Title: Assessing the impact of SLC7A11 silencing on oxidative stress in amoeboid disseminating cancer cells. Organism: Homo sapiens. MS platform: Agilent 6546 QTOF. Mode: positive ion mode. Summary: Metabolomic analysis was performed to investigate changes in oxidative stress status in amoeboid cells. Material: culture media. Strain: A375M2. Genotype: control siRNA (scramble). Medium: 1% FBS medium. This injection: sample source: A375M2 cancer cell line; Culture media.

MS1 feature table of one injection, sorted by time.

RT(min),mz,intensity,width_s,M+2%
10.13,647.019,2.6e4,6,-
10.13,868.360,2.6e4,7,-
10.13,224.027,2.5e4,7,-
10.13,425.156,2.2e4,6,-
10.13,887.334,1.8e4,6,-
10.13,890.342,1.8e4,6,-
10.13,502.150,1.6e4,4,-
10.13,317.085,1.6e4,5,-
10.13,668.999,1.6e4,6,-
10.13,771.159,1.5e4,6,-
10.13,141.065,1.5e4,7,-
10.13,813.378,1.5e4,5,-
10.13,515.019,1.5e4,7,-
10.13,857.353,1.4e4,4,-
10.13,477.068,1.4e4,5,-
10.13,499.054,1.2e4,6,-
10.13,239.137,1.2e4,6,-
10.13,474.151,1.2e4,6,-
10.13,509.004,1.1e4,7,-
10.13,891.341,9.2e3,7,-
10.13,521.037,8.3e3,4,-
10.13,290.194,8.2e3,8,-
10.13,898.322,8.2e3,4,-
10.13,774.255,7.5e3,4,-
10.13,144.091,7.4e3,7,-
10.13,712.964,7.2e3,6,-
10.13,730.290,7.2e3,4,-
10.13,110.095,7.1e3,5,-
10.13,755.187,6.5e3,4,-
10.13,844.960,6.3e3,5,-
10.13,326.124,6.0e3,5,-
10.13,869.858,6.0e3,5,-
10.13,211.486,5.8e3,5,-
10.13,909.816,5.8e3,5,-
10.13,947.119,5.7e3,4,-
10.13,975.315,5.6e3,5,-
10.13,986.301,5.5e3,4,-
10.14,125.070,3.4e4,7,-
10.14,455.079,2.2e4,6,-
10.14,138.090,1.9e4,7,-
10.14,211.386,1.6e4,6,-
10.14,341.099,1.6e4,7,-
10.14,325.122,1.4e4,7,-
10.14,176.065,1.2e4,4,-
10.14,211.402,1.2e4,6,-
10.14,211.421,1.1e4,8,-
10.14,690.981,1.1e4,6,-
10.14,765.144,1.1e4,4,-
10.14,193.132,1.0e4,5,-
10.14,457.069,9.0e3,5,-
10.14,793.141,9.0e3,4,-
10.14,941.106,8.4e3,5,-
10.14,124.075,8.1e3,6,-
10.14,211.457,8.0e3,4,-
10.14,1049.279,7.7e3,4,-
10.14,215.137,7.5e3,16,-
10.14,1071.262,7.3e3,4,-
10.14,752.270,6.6e3,5,-
10.14,653.330,6.1e3,5,-
10.14,996.436,5.7e3,4,-
10.14,211.565,5.6e3,5,-
10.14,458.174,5.4e3,4,-
10.16,142.157,9.3e3,4,-
10.16,251.101,6.9e3,6,-
10.18,814.829,1.7e4,7,-
10.18,190.178,1.7e4,6,-
10.18,822.814,9.5e3,5,-
10.18,825.818,7.8e3,5,-
10.19,789.034,3.4e4,10,-
10.19,274.105,2.7e4,5,-
10.19,613.074,2.6e4,8,22
10.19,513.104,2.0e4,10,-
10.19,783.169,1.5e4,7,-
10.19,490.171,1.5e4,5,-
10.19,803.840,1.5e4,6,-
10.19,964.997,1.4e4,9,-
10.19,619.087,1.4e4,9,-
10.19,773.063,1.2e4,10,36
10.19,811.013,1.1e4,8,-
10.19,337.050,8.9e3,13,-
10.19,473.112,7.3e3,6,-
10.19,826.980,7.2e3,9,-
10.19,317.094,6.8e3,9,-
10.19,971.016,5.9e3,15,-
10.19,949.024,5.6e3,9,-
10.19,438.069,5.6e3,8,-
10.19,257.128,5.6e3,11,-
10.21,427.091,3.5e4,5,-
10.21,151.982,3.5e4,7,-
10.21,220.041,3.4e4,7,-
10.21,176.069,3.1e4,6,-
10.21,177.031,2.6e4,6,-
10.21,295.072,2.5e4,7,-
10.21,189.068,2.5e4,7,-
10.21,202.030,1.8e4,7,-
10.21,116.069,1.7e4,7,-
10.21,602.153,1.7e4,6,-
10.21,180.061,1.6e4,6,-
10.21,210.108,1.3e4,9,-
10.21,795.049,1.3e4,9,31
10.21,179.047,1.2e4,7,-
10.21,185.069,1.2e4,6,-
10.21,454.037,1.1e4,8,-
10.21,457.082,1.0e4,8,-
10.21,289.098,1.0e4,7,-
10.21,200.036,9.9e3,6,-
10.21,533.212,9.8e3,10,-
10.21,142.031,9.8e3,6,-
10.21,336.119,9.0e3,16,-
10.21,195.024,7.6e3,6,-
10.21,143.063,7.5e3,4,-
10.21,395.212,7.3e3,5,-
10.21,177.997,6.9e3,6,-
10.21,103.053,6.9e3,17,-
10.21,139.085,5.6e3,5,-
10.21,381.097,5.6e3,5,-
10.23,120.080,1.5e4,9,-
10.23,583.289,9.9e3,5,-
10.23,318.162,8.7e3,5,-
10.23,289.159,8.0e3,4,-
10.23,608.380,7.3e3,4,-
10.23,817.031,6.8e3,15,-
10.24,162.090,1.6e4,6,-
10.24,144.064,8.7e3,12,-
10.24,986.976,7.5e3,9,-
10.24,163.074,6.3e3,4,-
10.26,791.031,8.4e3,10,-
10.26,372.150,6.7e3,5,-
10.28,114.054,1.8e4,5,-
10.28,455.079,1.8e4,6,-
10.28,141.065,1.6e4,7,-
10.28,869.211,8.9e3,6,-
10.28,509.213,8.4e3,6,-
10.28,100.075,7.4e3,9,-
10.28,697.355,6.4e3,5,-
10.28,765.144,5.8e3,5,-
10.28,425.052,5.5e3,5,-
10.29,183.148,4.0e4,7,-
10.29,727.196,3.6e4,5,-
10.29,647.019,2.6e4,6,-
10.29,557.247,2.5e4,4,-
10.29,535.259,2.3e4,5,-
10.29,493.037,2.3e4,7,-
10.29,835.369,1.9e4,4,-
10.29,579.233,1.8e4,4,-
10.29,325.122,1.7e4,6,20
10.29,807.375,1.7e4,4,-
10.29,749.176,1.6e4,6,-
10.29,668.999,1.4e4,6,-
10.29,829.354,1.4e4,4,-
10.29,341.099,1.4e4,6,-
10.29,211.386,1.3e4,5,-
10.29,110.974,1.3e4,7,-
10.29,509.004,1.2e4,6,-
10.29,573.216,1.1e4,5,-
10.29,477.063,9.4e3,7,-
10.29,515.020,9.2e3,7,-
10.29,100.038,9.1e3,7,-
10.29,317.086,8.2e3,5,-
10.29,771.152,7.9e3,6,-
10.29,941.106,6.7e3,4,-
10.29,433.111,6.4e3,6,-
10.29,102.054,6.3e3,5,-
10.29,211.459,6.2e3,5,-
10.29,141.137,6.1e3,5,-
10.29,711.218,5.8e3,4,-
10.29,477.076,5.4e3,6,-
10.31,566.841,1.2e4,82,-
10.31,684.964,9.6e3,8,-
10.31,535.272,8.7e3,8,-
10.31,690.981,6.6e3,7,-
10.31,390.100,6.2e3,7,-
10.33,363.080,6.0e3,9,-
10.34,503.189,1.5e4,6,-
10.34,223.092,1.0e4,6,-
10.34,147.111,9.5e3,4,-
10.34,322.173,9.2e3,5,-
10.34,267.118,9.2e3,6,-
10.34,386.189,6.8e3,11,-
10.36,328.126,3.4e4,8,-
10.36,300.132,3.1e4,8,-
10.36,180.061,1.8e4,17,-
10.36,130.085,1.8e4,6,-
10.36,713.415,1.1e4,5,-
10.36,627.313,1.1e4,5,-
10.36,652.407,8.6e3,5,-
10.36,148.074,7.4e3,7,-
10.36,673.335,6.8e3,5,-
10.36,204.064,6.1e3,6,-
10.36,269.110,5.5e3,13,-
10.38,236.898,3.8e4,24,-
10.38,534.117,2.5e4,5,-
10.38,198.939,2.0e4,26,-
10.38,340.175,1.5e4,5,-
10.38,158.080,1.3e4,6,-
10.38,140.949,1.0e4,26,-
10.38,158.059,8.2e3,8,-
10.38,491.296,8.1e3,5,-
10.38,226.054,7.3e3,8,-
10.38,118.946,6.9e3,21,-
10.38,410.815,6.4e3,23,-
10.38,132.043,5.4e3,8,-
10.39,453.340,1.4e4,6,-
10.39,298.868,1.2e4,10,-
10.39,741.382,5.9e3,5,-
10.39,304.884,5.6e3,9,-
10.41,116.940,2.9e4,24,-
10.41,126.935,1.1e4,15,-
10.41,258.880,6.7e3,12,-
10.43,117.930,1.2e4,14,-
10.43,218.888,9.3e3,24,-
10.43,109.942,6.8e3,23,-
10.44,589.141,1.8e4,8,-
10.44,878.330,7.4e3,6,-
10.44,102.942,6.9e3,22,-
10.44,110.007,6.5e3,19,-
10.44,528.196,6.4e3,12,-
10.46,323.157,7.9e3,8,-
10.46,881.337,7.7e3,6,-
10.46,176.978,6.4e3,12,-
10.46,870.343,6.3e3,6,-
10.46,122.070,5.4e3,23,-
10.48,701.387,4.0e4,5,-
10.48,362.188,3.5e4,4,-
10.48,295.112,1.2e4,7,-
10.48,696.430,6.4e3,5,-
10.49,260.183,2.3e4,4,-
10.49,180.929,1.8e4,26,-
10.49,450.807,9.6e3,22,-
10.49,345.138,7.5e3,7,-
10.49,333.185,6.7e3,4,-
10.49,237.003,5.9e3,15,-
10.49,328.267,5.4e3,17,-
10.51,318.140,2.7e4,8,-
10.51,136.074,9.7e3,6,-
10.51,632.784,6.6e3,24,-
10.51,264.897,5.8e3,21,-
10.53,215.021,7.1e3,13,-
10.53,440.172,6.6e3,6,-
10.54,350.982,8.7e3,14,-
10.54,467.087,8.3e3,10,-
10.54,294.978,7.2e3,12,-
10.54,122.080,6.5e3,13,-
10.54,626.768,6.0e3,20,-
10.54,141.021,5.9e3,11,-
10.54,619.129,5.5e3,8,-
10.56,382.925,2.6e4,15,-
10.56,157.016,1.8e4,14,-
10.56,169.016,1.4e4,13,-
10.56,305.082,8.8e3,11,-
10.56,534.968,8.7e3,11,-
10.56,129.138,8.2e3,17,-
10.58,388.942,2.5e4,12,-
10.58,252.863,1.1e4,18,-
10.58,456.824,1.1e4,21,-
10.58,327.076,1.1e4,11,-
10.58,372.868,8.0e3,33,-
10.58,194.064,6.9e3,14,-
10.59,473.103,2.6e4,11,-
10.59,745.413,2.2e4,6,-
10.59,242.915,1.7e4,16,-
10.59,384.201,1.6e4,6,-
10.59,625.147,1.0e4,9,-
10.59,540.985,1.0e4,12,-
10.59,479.120,9.5e3,10,-
10.59,267.155,9.3e3,5,-
10.59,440.857,6.1e3,25,-
10.61,434.842,1.8e4,23,-
10.61,125.026,8.1e3,14,-
10.61,429.969,7.9e3,7,-
10.61,233.081,7.3e3,11,-
10.63,214.926,1.5e4,9,-
10.63,588.820,8.3e3,28,-
10.63,340.878,8.2e3,14,-
10.63,384.070,6.7e3,7,-
10.63,330.990,6.2e3,14,-
10.64,238.043,2.0e4,7,-
10.64,232.026,1.6e4,7,-
10.64,272.183,1.6e4,6,-
10.64,210.042,1.2e4,15,-
10.64,216.061,1.0e4,7,-
10.64,504.175,8.9e3,6,-
10.64,362.169,6.7e3,4,-
10.64,536.114,5.4e3,5,-
10.66,481.171,1.6e4,10,-
10.66,407.989,1.3e4,7,-
10.66,396.887,5.8e3,24,-
10.66,384.150,5.8e3,5,-
10.68,816.229,2.3e4,5,-
10.68,438.202,2.1e4,4,-
10.68,816.429,2.1e4,5,-
10.68,1025.529,1.4e4,5,-
10.68,416.083,1.2e4,5,-
10.68,816.630,1.1e4,7,-
10.68,815.827,1.1e4,5,-
10.68,1025.278,9.4e3,6,-
10.68,1031.026,6.9e3,5,-
10.68,701.488,6.2e3,4,-
10.68,820.428,6.2e3,4,-
10.68,1030.768,5.7e3,6,-
10.68,503.154,5.6e3,7,-
10.69,260.184,2.8e4,5,-
10.69,1019.784,2.1e4,6,-
10.69,816.027,1.8e4,6,-
10.69,295.112,1.4e4,6,-
10.69,406.213,1.3e4,5,-
10.69,293.144,1.1e4,6,-
10.69,789.439,1.1e4,6,-
10.69,265.113,9.2e3,6,-
10.69,1025.771,7.4e3,6,-
10.69,323.143,6.9e3,7,-
10.69,820.629,6.3e3,6,-
10.69,608.009,6.1e3,4,-
10.69,820.825,5.7e3,6,-
10.71,301.111,2.1e4,10,-
10.71,586.028,1.4e4,15,-
10.71,314.168,1.4e4,9,-
10.71,336.150,1.4e4,7,-
10.71,158.026,1.3e4,14,-
10.71,1019.535,1.3e4,7,-
10.71,386.135,1.2e4,5,-
10.71,1019.794,1.1e4,10,-
10.71,184.041,1.0e4,14,-
10.71,202.051,9.5e3,14,-
10.71,1026.035,6.5e3,9,-
10.71,128.069,6.1e3,23,-
10.73,325.079,2.5e4,14,-
10.73,119.918,1.3e4,12,-
10.73,209.532,9.5e3,12,-
10.73,337.050,9.4e3,12,-
10.73,367.044,6.6e3,9,-
10.73,596.965,6.0e3,14,-
10.74,197.058,3.0e4,8,-
10.74,553.003,2.7e4,10,13
10.74,731.094,2.6e4,7,21
10.74,753.076,1.9e4,10,27
10.74,181.063,1.8e4,10,-
10.74,747.061,1.8e4,10,-
10.74,141.068,1.7e4,9,-
10.74,255.078,1.6e4,10,-
10.74,366.045,1.6e4,9,-
10.74,358.070,1.5e4,8,-
10.74,245.094,1.5e4,11,-
10.74,115.053,1.3e4,8,-
10.74,226.076,1.3e4,10,-
10.74,744.932,1.3e4,12,-
10.74,244.086,1.2e4,10,-
10.74,929.036,1.2e4,11,36
10.74,551.060,1.2e4,9,-
10.74,152.061,1.2e4,9,-
10.74,215.083,1.2e4,9,-
10.74,202.076,1.1e4,8,-
10.74,227.083,9.8e3,9,-
10.74,231.078,9.6e3,10,-
10.74,144.064,8.7e3,10,-
10.74,168.056,7.0e3,9,-
10.74,907.045,7.0e3,9,-
10.74,924.025,6.9e3,9,-
10.74,256.084,6.5e3,11,-
10.74,189.068,6.4e3,10,-
10.74,1052.046,5.8e3,14,-
10.74,156.092,5.8e3,5,-
10.74,243.078,5.6e3,8,-
10.74,228.090,5.5e3,9,-
10.76,112.111,4.0e4,6,-
10.76,143.080,3.7e4,7,-
10.76,633.179,3.0e4,7,21
10.76,141.101,3.0e4,7,-
10.76,649.147,2.8e4,6,15
10.76,825.110,2.2e4,7,-
10.76,502.104,2.2e4,6,-
10.76,158.116,1.6e4,7,-
10.76,611.200,1.5e4,6,-
10.76,455.079,1.3e4,8,-
10.76,114.054,1.3e4,7,-
10.76,1051.295,1.3e4,13,37
10.76,170.108,1.2e4,6,-
10.76,726.171,1.1e4,7,-
10.76,551.234,1.1e4,5,-
10.76,211.386,1.0e4,6,-
10.76,1003.199,9.9e3,6,-
10.76,1051.043,9.2e3,12,-
10.76,138.090,7.6e3,6,-
10.76,535.259,7.4e3,6,-
10.76,905.287,7.1e3,6,-
10.76,115.085,6.9e3,4,-
10.76,213.068,6.4e3,7,-
10.76,433.110,6.2e3,4,-
10.76,317.088,5.8e3,7,-
10.76,272.079,5.7e3,9,-
10.78,296.158,3.1e4,6,-
10.78,183.148,2.8e4,7,-
10.78,295.094,2.1e4,8,-
10.78,251.100,1.4e4,5,-
10.78,271.073,1.1e4,10,-
10.78,647.019,1.0e4,8,-
10.78,655.162,9.0e3,8,-
10.78,110.974,8.9e3,8,-
10.78,212.036,8.9e3,11,-
10.78,100.038,8.1e3,5,-
